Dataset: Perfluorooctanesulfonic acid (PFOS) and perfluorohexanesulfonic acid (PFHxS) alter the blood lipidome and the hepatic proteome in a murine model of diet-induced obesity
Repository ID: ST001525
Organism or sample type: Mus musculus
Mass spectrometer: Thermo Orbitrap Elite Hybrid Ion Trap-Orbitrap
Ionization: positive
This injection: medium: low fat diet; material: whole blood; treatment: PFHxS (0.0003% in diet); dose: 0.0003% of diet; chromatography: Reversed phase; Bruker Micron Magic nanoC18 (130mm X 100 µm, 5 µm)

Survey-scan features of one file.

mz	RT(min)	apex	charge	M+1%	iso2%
389.193	33.79	4.1e3	1	22	-
359.240	33.79	3.6e3	-	-	-
414.061	33.79	3.5e3	-	-	-
365.136	33.79	3.5e3	-	-	-
371.183	33.79	2.3e3	-	-	-
367.173	33.79	2.2e3	-	-	-
455.240	33.79	1.3e3	-	-	-
379.121	33.79	1.2e3	-	-	-
489.318	33.79	8.5e2	-	-	-
547.076	33.79	8.0e2	-	-	-
361.234	33.83	8.0e3	-	-	-
365.193	33.83	5.8e3	-	-	-
475.266	33.83	3.8e3	1	25	-
397.078	33.83	3.1e3	-	-	-
409.220	33.83	3.0e3	-	-	-
431.240	33.83	2.7e3	-	-	-
403.209	33.83	2.0e3	-	-	-
405.188	33.83	1.9e3	-	-	-
389.266	33.83	1.5e3	-	-	-
460.275	33.83	1.4e3	-	-	-
363.022	33.83	1.4e3	-	-	-
525.317	33.83	1.4e3	-	-	-
352.981	33.83	1.3e3	-	-	-
666.925	33.83	1.1e3	-	-	-
417.048	33.86	7.6e3	-	-	-
373.199	33.86	5.9e3	-	-	-
457.256	33.86	2.9e3	-	-	-
395.241	33.86	2.0e3	-	-	-
379.172	33.86	1.7e3	-	-	-
353.157	33.86	1.5e3	-	-	-
357.167	33.86	1.3e3	-	-	-
435.198	33.86	1.1e3	-	-	-
489.282	33.86	9.1e2	-	-	-
408.244	33.86	8.7e2	-	-	-
383.156	33.88	3.5e3	-	-	-
381.260	33.88	3.2e3	-	-	-
353.145	33.88	3.1e3	-	-	-
353.194	33.88	3.0e3	-	-	-
393.189	33.88	1.9e3	-	-	-
375.178	33.88	1.9e3	-	-	-
563.339	33.88	1.8e3	-	-	-
387.214	33.88	1.8e3	-	-	-
369.125	33.88	1.7e3	-	-	-
352.181	33.88	1.1e3	-	-	-
364.082	33.88	1.0e3	-	-	-
574.312	33.88	9.5e2	-	-	-
418.264	33.88	9.1e2	-	-	-
477.282	33.91	3.4e3	-	-	-
426.290	33.91	2.5e3	-	-	-
378.232	33.91	2.2e3	-	-	-
423.199	33.91	1.8e3	-	-	-
402.233	33.91	1.6e3	-	-	-
420.992	33.91	1.5e3	-	-	-
391.173	33.91	1.3e3	-	-	-
383.168	33.91	1.2e3	-	-	-
443.240	33.91	1.1e3	-	-	-
381.100	33.97	6.7e3	-	-	-
391.209	33.97	5.7e3	1	22	-
415.232	33.97	5.5e3	-	-	-
393.225	33.97	5.3e3	1	20	-
385.234	33.97	5.3e3	1	22	36
459.271	33.97	4.9e3	-	-	-
461.287	33.97	4.9e3	1	27	-
381.188	33.97	3.3e3	-	-	-
395.259	33.97	3.2e3	-	-	-
397.221	33.97	2.8e3	-	-	-
359.182	33.97	2.5e3	-	-	-
445.256	33.97	2.2e3	-	-	-
517.297	33.97	1.9e3	-	-	-
461.251	33.97	1.6e3	-	-	-
493.276	33.97	1.4e3	-	-	-
476.018	33.97	1.3e3	-	-	-
444.280	33.97	1.1e3	-	-	-
431.204	33.97	1.0e3	-	-	-
407.240	34.04	4.4e3	-	-	-
438.196	34.04	3.3e3	-	-	-
379.208	34.04	2.3e3	-	-	-
433.219	34.04	2.1e3	-	-	-
369.240	34.04	2.0e3	-	-	-
419.203	34.04	1.7e3	-	-	-
383.257	34.04	1.6e3	-	-	-
374.202	34.04	1.3e3	-	-	-
404.978	34.04	1.2e3	-	-	-
364.217	34.04	1.0e3	-	-	-
413.214	34.04	9.2e2	-	-	-
445.220	34.04	9.0e2	-	-	-
367.136	34.08	9.0e3	-	-	-
375.155	34.08	7.6e3	-	-	-
474.267	34.08	3.7e3	-	-	-
417.224	34.08	3.4e3	-	-	-
374.114	34.08	3.2e3	-	-	-
427.282	34.08	2.8e3	-	-	-
447.293	34.08	2.6e3	-	-	-
355.245	34.08	2.5e3	-	-	-
350.238	34.08	1.6e3	-	-	-
361.266	34.08	1.6e3	-	-	-
396.068	34.08	1.4e3	-	-	-
471.219	34.08	1.3e3	-	-	-
427.245	34.08	1.3e3	-	-	-
366.197	34.08	1.2e3	-	-	-
567.047	34.08	1.2e3	-	-	-
507.255	34.08	1.2e3	-	-	-
463.230	34.08	1.1e3	-	-	-
416.069	34.08	1.1e3	-	-	-
351.142	34.08	9.7e2	-	-	-
353.100	34.14	7.1e3	-	-	-
401.229	34.14	6.7e3	-	-	-
391.245	34.14	3.7e3	-	-	-
389.230	34.14	3.1e3	-	-	-
395.204	34.14	3.1e3	-	-	-
369.195	34.14	2.8e3	-	-	-
475.018	34.14	2.7e3	-	-	-
552.329	34.14	2.7e3	-	-	-
352.267	34.14	2.6e3	-	-	-
457.128	34.14	2.4e3	-	-	-
436.194	34.14	2.1e3	-	-	-
357.146	34.14	1.9e3	-	-	-
449.251	34.14	1.9e3	-	-	-
605.385	34.14	1.5e3	-	-	-
383.219	34.14	1.5e3	-	-	-
473.271	34.14	1.3e3	-	-	-
418.995	34.22	8.2e3	1	30	-
389.112	34.22	7.0e3	1	21	-
473.038	34.22	6.5e3	1	38	18
353.040	34.22	6.2e3	-	-	-
363.214	34.22	4.6e3	-	-	-
427.058	34.22	4.5e3	-	-	-
394.290	34.22	4.4e3	-	-	-
357.049	34.22	3.3e3	-	-	-
417.261	34.22	3.3e3	-	-	-
403.980	34.22	3.1e3	-	-	-
480.157	34.22	2.5e3	-	-	-
363.252	34.22	2.1e3	-	-	-
393.014	34.22	1.9e3	-	-	-
399.005	34.22	1.9e3	-	-	-
521.117	34.22	1.9e3	-	-	-
437.250	34.22	1.9e3	-	-	-
443.297	34.22	1.8e3	-	-	-
417.016	34.22	1.8e3	-	-	-
437.214	34.22	1.8e3	-	-	-
425.251	34.22	1.7e3	-	-	-
431.276	34.22	1.6e3	-	-	-
447.099	34.22	1.6e3	-	-	-
396.976	34.22	1.6e3	-	-	-
461.212	34.22	1.5e3	-	-	-
522.354	34.22	1.5e3	-	-	-
560.333	34.22	1.4e3	-	-	-
534.318	34.22	1.3e3	-	-	-
469.292	34.22	1.3e3	-	-	-
382.100	34.22	1.3e3	-	-	-
465.245	34.22	1.3e3	-	-	-
506.086	34.22	1.2e3	-	-	-
541.312	34.22	1.0e3	-	-	-
446.296	34.22	9.9e2	-	-	-
439.266	34.22	9.6e2	-	-	-
453.297	34.22	9.4e2	-	-	-
435.235	34.27	7.9e3	-	-	-
361.198	34.27	7.6e3	1	20	-
443.276	34.27	4.1e3	-	-	-
433.256	34.27	3.0e3	-	-	-
429.261	34.27	2.3e3	-	-	-
373.081	34.27	2.2e3	-	-	-
433.047	34.27	1.5e3	-	-	-
403.282	34.27	1.3e3	-	-	-
491.034	34.27	1.3e3	-	-	-
517.227	34.27	9.8e2	-	-	-
459.024	34.27	9.7e2	-	-	-
831.549	34.27	8.5e2	-	-	-
464.306	34.29	1.9e3	-	-	-
413.007	34.29	1.5e3	-	-	-
400.056	34.29	1.2e3	-	-	-
421.220	34.33	2.7e3	1	35	-
543.327	34.33	2.2e3	-	-	-
503.297	34.33	1.9e3	-	-	-
409.256	34.33	1.8e3	-	-	-
418.049	34.33	1.2e3	-	-	-
456.120	34.33	1.1e3	-	-	-
454.237	34.33	1.1e3	-	-	-
564.073	34.33	9.8e2	-	-	-
541.392	34.38	6.4e3	1	24	-
387.250	34.38	3.5e3	-	-	-
628.192	34.38	3.0e3	1	50	-
405.224	34.38	2.8e3	-	-	-
459.078	34.38	1.7e3	-	-	-
557.307	34.38	1.6e3	-	-	-
517.313	34.38	1.5e3	-	-	-
636.147	34.38	1.2e3	-	-	-
505.313	34.38	1.1e3	-	-	-
544.337	34.38	8.7e2	-	-	-
463.302	34.43	5.7e3	-	-	-
421.232	34.43	3.9e3	-	-	-
372.203	34.43	2.7e3	-	-	-
451.229	34.43	2.6e3	-	-	-
487.323	34.43	1.2e3	-	-	-
481.261	34.43	1.1e3	-	-	-
397.257	34.43	1.1e3	-	-	-
502.086	34.43	1.1e3	-	-	-
406.351	34.43	1.0e3	-	-	-
449.214	34.43	8.6e2	-	-	-
441.152	34.49	8.1e3	-	-	-
